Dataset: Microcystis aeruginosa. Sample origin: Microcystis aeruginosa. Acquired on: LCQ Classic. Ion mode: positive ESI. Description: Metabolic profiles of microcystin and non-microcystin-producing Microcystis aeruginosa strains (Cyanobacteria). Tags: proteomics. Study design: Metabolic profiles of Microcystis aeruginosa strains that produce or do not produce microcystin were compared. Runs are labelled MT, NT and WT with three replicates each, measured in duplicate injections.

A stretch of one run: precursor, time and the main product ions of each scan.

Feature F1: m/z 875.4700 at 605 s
738.621	6
747.191	29
761.214	100
761.824	6
803.714	13
817.777	42

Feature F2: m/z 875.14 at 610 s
747.202	23
761.171	100
803.541	6
817.548	16

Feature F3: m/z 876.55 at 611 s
546.616	4
738.870	5
748.014	27
761.735	100
818.077	32

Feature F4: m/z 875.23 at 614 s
534.575	6
738.871	13
747.132	22
761.215	100
817.579	58

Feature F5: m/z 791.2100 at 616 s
451.995	22
527.811	9
545.372	28
596.503	25
605.567	76
610.714	25
619.595	20
623.646	8
624.709	17
638.380	21
644.118	43
646.631	23
647.771	8
655.171	9
669.261	69
685.481	49
689.455	13
691.032	7
698.018	12
700.781	15
703.344	100
710.085	12
711.610	63
717.246	19
720.699	18
725.860	45
734.489	38
777.184	23

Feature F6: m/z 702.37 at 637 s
659.347	100
660.272	26
685.279	19
686.116	8

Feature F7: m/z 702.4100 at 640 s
659.226	100
660.208	35
685.163	31

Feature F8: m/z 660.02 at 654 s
294.635	26
297.921	31
444.647	10
591.925	100
642.225	11

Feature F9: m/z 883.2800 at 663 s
578.041	5
635.184	27
637.159	13
645.110	7
663.042	100
681.201	12
688.075	7
706.112	6
865.226	24

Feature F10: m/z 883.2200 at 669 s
297.118	6
379.082	4
458.123	5
493.240	8
522.025	5
572.137	4
587.217	7
588.922	14
602.307	4
607.265	6
614.938	4
622.885	7
635.089	41
637.137	12
645.314	9
652.817	8
663.190	100
687.952	26
698.395	5
704.533	5
772.923	5
779.755	6
819.054	7
854.939	11
865.125	54

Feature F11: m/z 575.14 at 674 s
212.753	24
266.951	8
294.855	5
334.923	6
362.891	20
506.870	100

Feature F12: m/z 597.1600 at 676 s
382.084	10
437.058	64
527.083	100

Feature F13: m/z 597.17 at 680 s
382.095	9
437.069	63
527.067	100

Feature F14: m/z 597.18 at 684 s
382.082	10
437.082	70
527.073	100

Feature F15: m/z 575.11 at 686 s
212.809	25
266.946	8
294.815	7
334.930	7
362.870	29
506.889	100

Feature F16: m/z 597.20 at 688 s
381.984	10
437.045	69
527.099	100

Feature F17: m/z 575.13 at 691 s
212.756	24
266.967	8
294.877	5
334.912	10
362.881	26
506.883	100

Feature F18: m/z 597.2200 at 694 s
382.114	11
436.225	5
437.020	78
438.133	4
527.091	100

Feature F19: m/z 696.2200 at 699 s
536.176	49
626.152	100

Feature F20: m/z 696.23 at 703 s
536.156	60
626.130	100
696.220	33

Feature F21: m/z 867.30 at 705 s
405.075	4
461.919	11
563.105	5
573.038	19
591.062	9
619.182	5
635.197	27
637.142	100
663.126	63
672.050	15
681.156	7
690.066	21
821.105	9
839.171	25
849.159	40

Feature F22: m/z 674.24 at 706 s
214.839	11
311.934	100
362.858	6
459.028	6
605.907	69

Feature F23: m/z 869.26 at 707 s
405.030	8
406.188	12
462.907	9
548.066	13
564.058	8
573.091	18
574.088	32
575.042	16
635.247	9
636.220	29
637.167	46
638.164	89
639.212	34
663.117	16
664.112	61
665.066	21
672.089	9
673.189	28
674.119	11
682.132	10
691.106	32
692.057	9
783.023	12
823.209	11
840.106	46
840.991	11
850.198	100
851.191	58

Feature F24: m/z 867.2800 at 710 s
379.111	8
405.056	8
461.878	9
563.099	5
573.050	19
591.042	7
619.237	6
635.153	32
637.167	100
663.075	78
672.095	19
681.161	6
690.093	20
821.083	6
839.131	27
849.140	45

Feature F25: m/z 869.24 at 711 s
378.958	8
379.992	6
404.999	11
406.041	12
462.862	16
548.996	8
573.154	11
574.028	23
574.960	8
587.998	6
593.201	7
636.231	32
637.145	37
638.195	100
639.270	31
645.008	10
663.136	29
664.126	59
665.101	21
673.174	21
674.206	12
682.225	9
690.982	21
823.095	10
840.171	40
841.191	14
850.184	74
851.158	26

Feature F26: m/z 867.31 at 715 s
370.838	5
379.073	5
404.981	8
459.952	5
461.923	9
548.061	6
573.032	24
574.007	6
591.049	8
619.178	8
635.180	36
637.153	100
663.072	75
672.017	18
681.206	9
690.087	25
695.021	4
821.093	13
839.128	25
849.093	52

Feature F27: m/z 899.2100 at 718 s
405.000	6
422.096	5
461.707	7
488.007	5
529.565	9
537.859	11
544.789	5
551.926	7
573.068	13
579.742	9
581.942	8
635.287	15
637.163	7
651.143	6
662.978	6
667.137	26
669.117	100
681.178	8
695.179	73
704.203	13
713.091	8
722.108	21
796.196	7
814.323	5
853.021	16
870.123	6
871.187	47
881.249	56

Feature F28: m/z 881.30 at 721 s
379.105	5
404.997	8
461.959	7
573.053	22
590.998	9
633.102	4
649.239	30
651.197	100
677.131	64
686.072	14
695.109	8
704.116	21
835.146	7
853.123	21
863.147	46

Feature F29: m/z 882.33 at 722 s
405.065	8
461.941	12
563.070	9
573.058	31
574.103	7
588.215	5
633.267	4
649.213	29
650.292	8
651.207	100
652.238	24
677.162	78
678.126	14
686.173	19
695.138	5
704.109	23
778.112	4
835.231	7
853.109	28
854.239	11
863.175	49
864.250	20

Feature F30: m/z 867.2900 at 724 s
404.975	10
459.990	6
461.887	7
572.923	30
591.124	8
619.139	4
635.171	25
637.173	100
663.124	64
672.083	19
681.153	6
690.237	15
821.204	6
839.088	20
849.094	34
